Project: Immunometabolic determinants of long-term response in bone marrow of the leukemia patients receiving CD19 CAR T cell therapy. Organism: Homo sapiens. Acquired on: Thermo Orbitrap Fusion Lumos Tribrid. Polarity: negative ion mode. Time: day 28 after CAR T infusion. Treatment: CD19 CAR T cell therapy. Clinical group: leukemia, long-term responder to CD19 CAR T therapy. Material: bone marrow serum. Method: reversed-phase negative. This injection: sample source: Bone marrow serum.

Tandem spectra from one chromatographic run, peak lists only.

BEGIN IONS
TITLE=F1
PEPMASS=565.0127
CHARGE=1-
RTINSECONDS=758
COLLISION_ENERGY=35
92.995 242
108.990 258
112.985 205
170.987 276
204.989 250
214.993 219
216.989 235
228.989 205
232.984 263
240.989 306
244.983 229
256.984 249
260.995 199
264.989 264
278.985 231
281.001 215
290.986 239
300.989 303
302.985 355
306.980 210
314.985 999
320.995 593
322.993 199
330.980 209
334.991 378
341.001 731
350.986 205
352.982 968
354.997 200
361.007 603
372.988 335
380.977 858
381.013 365
400.983 716
401.019 261
420.990 367
END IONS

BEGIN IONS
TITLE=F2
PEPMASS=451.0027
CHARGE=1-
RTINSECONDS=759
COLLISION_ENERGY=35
92.995 323
108.990 215
112.985 188
116.995 250
146.987 241
154.992 171
158.987 154
166.992 198
170.987 232
178.992 181
182.987 198
186.998 205
190.992 174
192.989 172
204.989 325
210.998 199
214.993 167
216.989 272
220.983 140
228.989 294
232.983 193
240.988 822
246.998 318
254.986 185
256.984 176
260.994 387
267.004 264
276.989 190
278.985 617
281.001 172
287.010 199
298.992 255
302.985 151
306.980 999
326.986 603
346.993 263
END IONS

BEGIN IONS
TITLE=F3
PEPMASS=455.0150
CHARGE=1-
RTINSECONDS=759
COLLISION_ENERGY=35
68.995 152
92.995 184
108.990 139
112.985 164
128.996 102
130.992 92
146.987 133
154.992 123
166.992 92
170.987 157
180.989 83
186.998 113
192.989 215
204.989 130
214.992 82
216.989 130
220.984 81
238.993 89
240.989 167
242.986 87
246.999 93
254.985 145
262.993 94
266.986 145
278.986 122
282.999 84
288.989 84
290.986 999
304.983 210
306.980 83
310.992 595
326.986 99
328.982 116
330.998 361
351.006 98
374.986 91
END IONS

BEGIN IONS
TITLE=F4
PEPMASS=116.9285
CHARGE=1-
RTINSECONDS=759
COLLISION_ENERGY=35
73.029 44
99.925 999
100.925 65
116.928 593
END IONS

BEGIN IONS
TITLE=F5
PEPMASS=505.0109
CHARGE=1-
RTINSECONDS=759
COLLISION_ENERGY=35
92.995 62
94.995 47
108.990 56
112.985 95
146.987 83
170.987 44
182.987 49
192.990 65
198.999 60
204.989 55
216.989 95
219.005 64
220.984 64
230.987 45
236.996 44
240.989 44
242.986 61
252.990 57
257.003 74
264.989 80
266.986 74
268.984 72
272.995 45
282.999 50
288.990 55
290.986 205
292.983 72
296.996 50
297.015 44
310.992 89
317.002 47
330.999 44
340.982 999
360.989 447
380.995 255
401.002 79
END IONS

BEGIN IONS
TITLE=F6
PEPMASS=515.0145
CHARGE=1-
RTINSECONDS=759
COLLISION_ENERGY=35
92.995 219
94.994 169
108.990 187
112.985 276
146.987 236
170.987 217
204.989 239
210.998 167
214.992 180
216.989 195
222.998 175
228.989 256
231.005 164
232.983 197
248.995 171
254.986 163
255.004 183
264.989 385
266.986 193
278.985 246
284.994 410
291.004 271
300.989 211
302.985 999
305.001 245
311.010 305
320.995 163
322.991 487
325.008 174
330.980 732
331.017 189
342.999 170
350.986 839
351.024 166
370.992 464
390.999 267
END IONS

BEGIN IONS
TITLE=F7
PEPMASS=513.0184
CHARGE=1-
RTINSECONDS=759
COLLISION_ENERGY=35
68.995 466
92.995 645
108.990 484
112.985 549
146.987 562
154.992 484
170.987 760
173.002 399
182.987 476
202.992 400
204.989 394
214.993 463
216.989 413
228.989 536
250.992 412
252.989 619
262.993 433
264.989 854
266.986 411
272.995 493
280.983 744
282.999 423
284.995 999
288.989 441
289.009 420
300.990 963
302.985 842
305.001 817
308.996 671
320.995 577
328.983 589
329.002 588
340.982 704
349.008 403
364.982 407
368.976 645
END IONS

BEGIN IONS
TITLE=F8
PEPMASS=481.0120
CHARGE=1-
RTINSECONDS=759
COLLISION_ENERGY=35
92.995 417
108.990 397
112.985 350
128.996 373
132.990 323
146.987 403
152.996 327
154.992 332
170.987 436
173.002 352
182.986 333
202.992 407
204.989 298
210.998 290
214.993 316
216.989 460
222.999 395
238.992 297
240.989 517
250.993 432
252.989 594
264.989 326
268.983 999
272.995 722
276.988 346
288.990 613
290.985 881
293.001 337
296.978 367
296.995 551
306.980 311
314.986 307
316.984 616
328.983 360
336.990 362
356.976 447
END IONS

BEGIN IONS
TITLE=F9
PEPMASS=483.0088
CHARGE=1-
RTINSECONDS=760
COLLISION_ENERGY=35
68.995 140
92.995 233
108.990 155
112.985 222
146.987 223
154.992 184
170.987 207
178.992 159
182.987 162
190.993 141
192.989 193
202.992 143
204.989 220
210.998 147
214.993 156
216.989 270
220.983 145
222.998 193
228.989 176
240.989 220
252.988 420
258.998 150
266.986 246
268.984 190
272.994 399
279.004 248
288.989 187
290.985 999
293.001 211
299.010 153
310.992 190
318.980 975
319.016 184
338.986 713
358.992 405
378.999 161
END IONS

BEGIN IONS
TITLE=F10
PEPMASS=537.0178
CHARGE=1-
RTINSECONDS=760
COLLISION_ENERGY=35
68.995 62
92.995 97
94.994 73
108.990 62
112.985 155
128.996 74
146.987 81
152.996 62
154.992 61
192.989 87
204.988 117
216.989 74
220.984 70
228.989 74
240.990 72
244.984 59
248.996 102
250.993 87
264.989 72
266.985 105
269.002 110
272.995 70
276.989 59
278.985 61
302.986 218
304.985 60
305.003 65
307.000 79
322.992 153
324.990 89
328.984 60
352.982 999
366.979 68
372.988 613
392.995 333
413.001 157
END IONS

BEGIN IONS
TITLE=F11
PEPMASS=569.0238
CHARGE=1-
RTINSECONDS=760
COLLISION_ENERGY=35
112.985 122
128.996 86
146.987 90
180.991 67
192.989 86
204.989 82
216.989 86
228.990 69
248.995 72
264.989 88
266.986 90
272.996 73
278.986 80
281.002 90
283.263 331
284.267 80
288.988 71
290.986 86
292.985 73
297.152 82
307.000 72
308.996 71
314.986 186
315.253 103
316.983 67
320.996 72
328.983 87
334.992 144
342.979 82
354.998 80
364.982 999
378.979 80
384.988 557
404.995 299
425.001 204
445.007 70
END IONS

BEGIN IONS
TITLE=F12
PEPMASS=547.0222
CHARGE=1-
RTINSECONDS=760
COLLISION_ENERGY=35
92.995 237
94.994 188
108.990 228
112.985 281
146.987 283
170.987 255
178.992 218
192.989 190
204.989 198
216.989 269
226.993 208
228.989 237
240.989 325
260.994 191
264.989 197
266.986 269
272.995 279
276.989 263
282.997 242
290.986 284
292.983 190
296.995 403
303.004 305
312.989 255
314.985 999
317.001 370
323.010 408
328.982 200
334.992 622
342.980 980
343.017 193
354.998 235
362.986 794
382.992 735
402.999 377
423.004 231
END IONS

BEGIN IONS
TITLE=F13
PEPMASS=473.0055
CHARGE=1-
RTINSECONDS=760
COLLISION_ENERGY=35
68.995 113
92.995 99
108.990 71
112.985 123
116.995 76
130.992 73
146.987 124
170.987 79
178.993 70
180.989 81
192.989 101
204.989 133
205.159 150
214.993 69
216.989 80
224.996 82
228.989 73
240.990 74
244.984 68
245.002 97
252.989 96
254.986 67
256.984 67
260.996 67
264.989 93
265.008 77
278.986 156
280.983 101
298.992 129
300.990 84
304.983 76
326.986 80
328.982 999
348.989 431
364.981 74
368.995 113
END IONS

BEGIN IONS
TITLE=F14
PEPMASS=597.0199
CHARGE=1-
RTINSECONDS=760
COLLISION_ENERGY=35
92.995 226
108.990 290
112.985 347
146.987 214
170.987 302
216.989 235
228.989 209
240.988 272
244.983 205
266.986 271
272.995 296
276.989 254
281.001 213
284.995 257
290.986 341
296.995 268
300.990 199
302.985 241
305.001 215
314.985 276
316.256 206
322.993 207
326.985 763
332.995 487
342.980 242
346.991 476
353.001 433
364.982 977
366.998 246
373.007 440
384.988 334
392.977 999
393.013 509
412.983 573
432.989 362
452.995 368
END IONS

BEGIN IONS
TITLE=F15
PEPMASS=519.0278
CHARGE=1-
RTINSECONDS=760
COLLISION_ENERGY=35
68.995 130
92.995 170
108.990 101
112.985 153
146.987 170
154.992 142
170.987 120
192.989 134
204.989 175
208.984 106
216.989 205
228.989 126
232.983 155
240.989 134
244.983 112
246.998 110
248.995 133
254.986 146
264.990 109
266.985 179
269.001 103
278.985 269
284.995 126
286.991 118
290.986 125
302.986 124
305.001 146
314.985 980
316.982 118
326.985 112
328.982 492
334.992 999
354.997 804
375.004 444
394.973 153
395.009 174
END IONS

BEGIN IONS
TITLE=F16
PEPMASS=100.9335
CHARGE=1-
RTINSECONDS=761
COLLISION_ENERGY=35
83.930 714
100.933 999
END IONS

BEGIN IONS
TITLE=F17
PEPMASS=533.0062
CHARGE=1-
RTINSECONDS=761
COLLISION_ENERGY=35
92.995 197
112.985 233
128.996 197
146.987 257
154.992 225
186.998 190
192.989 181
204.989 287
216.989 235
220.984 189
228.989 265
240.989 310
244.984 183
248.995 316
252.989 182
260.995 210
264.989 179
266.985 379
272.995 229
276.989 188
281.001 244
288.989 350
290.986 364
302.985 999
308.995 649
318.980 254
322.992 579
329.001 649
340.982 837
342.998 186
349.007 599
368.976 936
369.012 257
388.982 468
389.018 195
408.990 301
END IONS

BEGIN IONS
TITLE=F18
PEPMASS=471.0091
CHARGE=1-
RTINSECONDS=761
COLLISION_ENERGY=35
68.995 310
92.995 480
112.985 463
116.995 360
120.990 366
128.996 452
140.996 359
146.987 416
152.996 330
154.992 352
158.987 320
161.002 383
166.992 339
170.987 404
178.993 503
186.998 439
190.993 394
192.989 344
198.998 375
204.989 838
210.998 325
216.988 487
224.995 366
228.989 428
240.989 842
242.985 409
248.996 331
260.994 378
276.989 311
278.985 786
281.001 378
298.992 394
306.980 999
326.986 567
346.993 403
390.979 312
END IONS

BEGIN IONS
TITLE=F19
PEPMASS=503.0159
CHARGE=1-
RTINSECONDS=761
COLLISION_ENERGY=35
92.995 334
112.985 325
128.996 277
146.987 381
154.992 230
170.987 538
173.002 330
178.992 236
180.989 236
192.989 249
202.993 248
204.989 398
208.983 235
210.998 275
216.989 455
220.983 332
222.999 259
224.996 240
228.989 410
231.004 267
236.995 224
240.989 312
242.986 225
248.995 266
252.989 414
254.986 249
266.986 272
268.983 250
272.995 481
274.993 243
290.985 999
310.992 348
318.980 702
338.986 744
358.992 481
378.999 257
END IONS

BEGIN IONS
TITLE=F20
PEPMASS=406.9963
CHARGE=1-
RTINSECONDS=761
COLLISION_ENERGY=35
68.995 277
92.995 999
108.990 308
112.985 290
116.995 279
120.990 347
128.996 241
130.992 517
140.996 315
142.992 616
146.987 440
152.996 201
154.992 379
158.987 462
161.002 448
162.998 302
166.992 490
170.987 854
178.993 788
180.989 687
186.998 330
190.993 856
192.989 242
204.989 321
210.998 254
214.992 221
216.988 979
232.983 399
236.995 342
240.989 235
254.985 448
282.980 548
302.986 260
326.986 255
339.199 312
346.992 240
END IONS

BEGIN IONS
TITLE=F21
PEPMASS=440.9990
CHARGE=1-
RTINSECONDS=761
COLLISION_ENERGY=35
68.995 117
92.995 112
100.933 91
112.985 131
116.995 257
128.996 96
146.987 99
154.992 121
170.987 119
178.992 108
180.989 85
182.987 117
192.989 108
202.993 80
216.989 85
228.989 130
233.002 113
236.997 78
240.988 129
253.008 95
264.989 95
266.985 696
268.983 170
272.995 103
284.995 77
290.985 114
292.983 89
296.996 77
300.989 82
314.985 180
316.982 999
336.988 358
340.982 130
352.981 80
356.995 96
380.976 78
END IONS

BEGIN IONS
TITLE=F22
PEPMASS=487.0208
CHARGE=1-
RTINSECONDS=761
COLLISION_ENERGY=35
68.995 146
92.995 222
100.933 133
108.990 102
112.985 158
116.928 97
116.995 117
128.996 98
146.987 142
158.987 112
170.987 125
178.992 100
180.989 117
192.989 176
204.989 227
216.988 223
220.983 122
228.989 125
236.995 118
242.985 134
246.999 110
248.995 114
252.988 100
254.985 148
266.985 375
272.995 116
274.992 140
293.001 96
294.999 134
300.990 99
302.985 839
316.982 347
322.992 999
340.982 121
342.998 476
363.004 267
END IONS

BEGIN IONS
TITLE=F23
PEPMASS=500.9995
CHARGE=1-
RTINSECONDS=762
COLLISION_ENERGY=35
68.995 109
92.995 153
94.994 111
108.990 132
112.985 168
146.987 137
152.996 105
154.992 122
170.987 115
182.987 108
192.989 152
204.989 132
216.989 237
228.989 238
240.988 261
248.995 147
260.995 144
266.985 156
269.002 112
276.988 173
278.985 169
281.001 133
290.985 999
296.995 483
297.152 151
306.980 137
310.991 252
317.001 415
326.986 124
328.982 333
337.007 351
348.988 110
356.976 489
357.014 171
376.983 306
396.989 172
END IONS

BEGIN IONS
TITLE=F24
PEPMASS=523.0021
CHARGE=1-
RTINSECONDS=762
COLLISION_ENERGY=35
68.995 152
92.995 153
112.985 141
146.987 182
170.987 122
192.989 137
194.987 101
197.003 102
202.993 106
204.989 112
216.989 281
236.995 164
242.987 132
246.998 123
254.986 122
264.988 137
266.986 178
270.998 112
274.993 192
278.986 123
286.993 105
290.987 211
292.984 139
295.000 132
298.993 129
302.985 188
309.984 289
312.990 123
314.986 148
318.999 104
328.982 258
334.992 112
376.981 101
378.978 999
398.985 310
418.991 118
END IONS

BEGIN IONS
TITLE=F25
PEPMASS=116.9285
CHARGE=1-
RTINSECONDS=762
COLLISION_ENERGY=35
73.029 47
99.925 999
100.925 60
116.928 551
END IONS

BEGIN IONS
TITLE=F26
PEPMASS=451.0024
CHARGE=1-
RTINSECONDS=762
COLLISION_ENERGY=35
68.995 187
92.995 289
108.990 258
112.985 224
128.996 171
146.987 288
154.992 217
166.992 164
170.987 183
178.992 185
182.987 222
186.998 178
190.992 205
192.988 205
202.992 203
204.988 326
210.998 163
216.989 225
228.989 268
232.984 166
240.988 733
246.998 316
248.995 208
254.986 227
256.983 203
260.995 342
266.986 178
267.004 321
278.985 838
281.001 164
287.010 201
298.992 284
306.980 999
326.986 565
346.992 292
350.986 154
END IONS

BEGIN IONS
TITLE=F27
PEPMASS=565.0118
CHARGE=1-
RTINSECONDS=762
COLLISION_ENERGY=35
68.995 179
112.985 219
146.987 214
170.987 258
182.987 198
192.989 262
204.989 240
216.989 191
228.989 237
240.989 297
254.986 212
255.005 238
260.995 215
264.989 243
266.985 180
278.985 273
281.001 187
284.995 229
290.986 230
293.002 209
300.989 231
302.986 282
314.985 999
320.995 593
334.992 424
341.001 609
350.985 221
352.982 710
354.998 249
361.007 528
372.988 275
380.976 925
381.013 323
400.983 624
401.020 228
420.989 392
END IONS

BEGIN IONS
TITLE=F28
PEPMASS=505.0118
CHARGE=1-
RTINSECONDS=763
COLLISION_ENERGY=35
68.995 64
92.995 85
94.994 50
108.990 85
112.985 102
128.996 55
146.987 76
170.987 72
182.987 49
192.989 67
198.998 75
204.989 67
216.989 74
219.004 67
224.997 56
236.995 74
240.990 52
242.986 52
245.002 55
250.993 48
257.002 49
264.989 73
266.986 98
276.990 50
277.009 57
284.995 54
290.986 229
292.983 93
296.996 70
310.993 78
330.999 58
338.986 66
340.982 999
360.989 425
380.995 296
401.002 80
END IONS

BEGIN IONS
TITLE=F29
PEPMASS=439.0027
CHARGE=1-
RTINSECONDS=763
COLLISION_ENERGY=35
68.995 253
92.995 455
96.960 573
108.990 306
112.985 244
120.990 228
128.996 342
130.992 251
132.990 227
142.992 246
146.987 549
152.996 444
154.992 436
158.987 270
170.987 822
173.002 431
178.992 459
180.989 418
182.987 222
190.993 359
192.989 456
198.998 260
202.993 351
204.988 448
216.989 540
222.998 284
228.989 933
244.983 292
248.995 447
266.985 999
269.001 217
294.980 572
302.986 219
314.986 486
358.992 218
378.979 316
END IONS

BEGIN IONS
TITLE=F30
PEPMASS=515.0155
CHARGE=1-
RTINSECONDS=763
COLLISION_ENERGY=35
92.995 231
108.990 233
112.985 303
146.987 226
154.992 212
170.987 279
198.998 189
204.988 286
210.998 225
214.992 187
216.988 276
222.999 188
228.989 315
240.989 283
246.999 223
248.995 180
252.989 196
255.004 175
256.984 181
264.988 459
266.986 277
270.998 190
272.995 243
278.986 360
284.995 403
291.004 207
302.985 999
305.001 463
306.980 192
311.010 240
322.991 552
330.980 846
331.017 192
350.986 844
370.992 544
390.998 307
END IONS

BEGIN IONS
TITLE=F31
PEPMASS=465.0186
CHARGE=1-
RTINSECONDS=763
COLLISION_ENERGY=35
68.995 134
92.995 206
96.960 999
100.933 162
108.990 194
112.985 219
116.928 145
146.987 155
154.992 135
170.987 143
178.992 128
182.987 146
192.989 129
204.989 127
214.992 142
216.988 238
228.989 220
240.989 135
244.983 178
250.992 129
252.988 449
255.004 179
256.983 154
264.989 143
266.985 207
272.994 349
280.983 387
290.985 220
294.980 161
300.989 680
318.980 141
320.996 372
338.986 129
340.981 147
341.002 214
364.981 188
END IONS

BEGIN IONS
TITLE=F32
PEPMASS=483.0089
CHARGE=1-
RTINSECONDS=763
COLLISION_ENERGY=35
68.995 165
92.995 240
108.990 164
112.985 171
128.996 140
146.987 281
154.992 173
170.987 194
178.992 157
180.989 140
192.989 165
198.999 149
204.989 220
216.989 282
220.984 147
222.998 245
228.989 196
231.005 158
232.984 149
240.989 229
252.988 452
258.998 221
266.986 180
268.983 214
272.995 419
279.004 250
288.989 152
290.985 999
293.001 230
299.010 191
310.992 175
318.980 990
338.986 787
358.992 440
378.998 193
402.979 156
END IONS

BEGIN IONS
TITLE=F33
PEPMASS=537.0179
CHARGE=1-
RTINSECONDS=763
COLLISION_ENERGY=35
68.995 68
92.995 112
108.990 82
112.985 170
130.992 67
146.987 87
170.987 74
192.989 76
204.989 103
216.989 83
228.989 103
230.987 67
231.004 72
232.984 87
242.986 69
248.996 87
254.986 72
264.990 67
266.986 159
268.984 73
269.002 82
276.990 75
278.986 94
289.009 77
290.986 76
300.990 105
302.986 251
304.983 85
306.999 67
316.983 76
322.993 173
324.990 88
352.982 999
372.988 679
392.995 367
413.002 152
END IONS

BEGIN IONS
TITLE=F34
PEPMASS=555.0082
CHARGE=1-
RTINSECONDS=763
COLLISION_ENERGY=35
92.995 119
94.994 94
108.990 100
112.985 226
128.996 101
146.987 121
170.986 107
190.993 93
192.989 94
204.988 132
216.989 98
224.996 113
228.989 173
229.008 94
232.983 99
248.995 135
258.998 96
264.989 113
266.985 194
268.983 99
274.993 119
286.992 170
290.986 156
296.995 110
304.984 107
306.999 198
314.986 154
318.980 107
322.993 127
324.989 95
330.999 121
340.981 460
351.007 101
390.978 999
410.985 341
430.992 166
END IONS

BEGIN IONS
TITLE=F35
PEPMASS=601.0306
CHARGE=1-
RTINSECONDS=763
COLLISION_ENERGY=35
68.995 99
92.995 98
94.995 111
112.985 235
170.987 87
192.988 112
208.984 94
216.988 105
224.996 118
232.982 102
236.997 98
240.989 91
252.989 94
254.986 115
264.990 88
266.986 185
272.996 122
276.990 87
290.986 119
293.002 101
304.983 125
310.993 94
317.003 88
322.992 84
326.985 322
336.989 88
340.981 166
346.991 145
348.987 85
366.997 151
376.982 999
390.979 144
396.988 770
416.995 626
437.001 290
457.007 166
END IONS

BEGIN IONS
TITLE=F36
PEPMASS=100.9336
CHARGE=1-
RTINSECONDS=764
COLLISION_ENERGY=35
83.930 637
100.933 999
END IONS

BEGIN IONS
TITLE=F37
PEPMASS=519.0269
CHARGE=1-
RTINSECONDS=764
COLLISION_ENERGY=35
68.995 128
92.995 169
108.990 183
112.985 232
128.996 117
146.987 186
170.987 175
180.990 117
186.998 134
192.988 150
204.989 188
214.992 138
216.989 280
220.983 138
228.989 187
236.995 133
248.995 139
254.985 218
262.992 128
264.989 164
266.985 304
278.985 324
286.992 171
298.992 189
302.986 151
305.001 165
306.999 172
314.985 924
328.982 658
334.992 999
354.998 893
366.980 125
375.004 448
394.973 144
395.010 210
414.981 135
END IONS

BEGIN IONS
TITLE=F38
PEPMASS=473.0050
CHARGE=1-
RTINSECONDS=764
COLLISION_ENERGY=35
68.995 153
87.008 103
92.995 129
108.990 127
112.985 171
128.996 133
130.992 96
146.987 161
170.987 122
178.992 99
180.989 167
186.998 90
192.989 119
204.989 250
205.159 214
216.990 94
224.995 149
228.989 111
240.989 106
242.986 109
245.002 109
252.988 130
264.989 115
265.008 93
276.989 87
278.985 176
280.982 130
284.995 116
298.991 194
300.989 100
304.983 88
328.982 999
348.988 597
364.982 86
368.995 167
372.989 92
END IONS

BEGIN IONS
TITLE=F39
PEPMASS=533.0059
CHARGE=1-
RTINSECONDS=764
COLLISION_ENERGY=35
68.995 223
92.995 323
108.990 217
112.985 343
146.987 301
170.987 238
180.989 202
192.989 258
198.998 214
204.989 373
210.999 220
216.988 214
220.984 263
222.999 207
228.989 307
240.989 206
248.995 381
252.989 235
260.995 264
266.985 349
272.995 381
278.985 251
288.989 313
290.985 340
293.001 236
302.985 979
308.995 689
318.980 297
322.992 521
329.001 872
338.986 204
340.982 999
349.007 454
368.976 728
388.983 509
408.989 295
END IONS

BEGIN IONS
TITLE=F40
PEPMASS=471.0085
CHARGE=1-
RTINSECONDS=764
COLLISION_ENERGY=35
68.995 390
92.995 734
108.990 344
112.985 625
116.995 321
120.990 330
128.996 395
146.987 608
154.992 386
166.992 347
170.987 592
178.992 446
182.987 371
186.998 444
190.993 343
192.989 398
198.998 394
204.989 886
210.998 329
214.992 368
216.989 445
228.989 409
234.999 347
240.989 786
242.986 420
256.983 420
260.995 402
262.993 352
266.986 346
278.985 952
298.992 379
306.980 999
326.986 705
346.993 344
366.978 348
390.980 412
END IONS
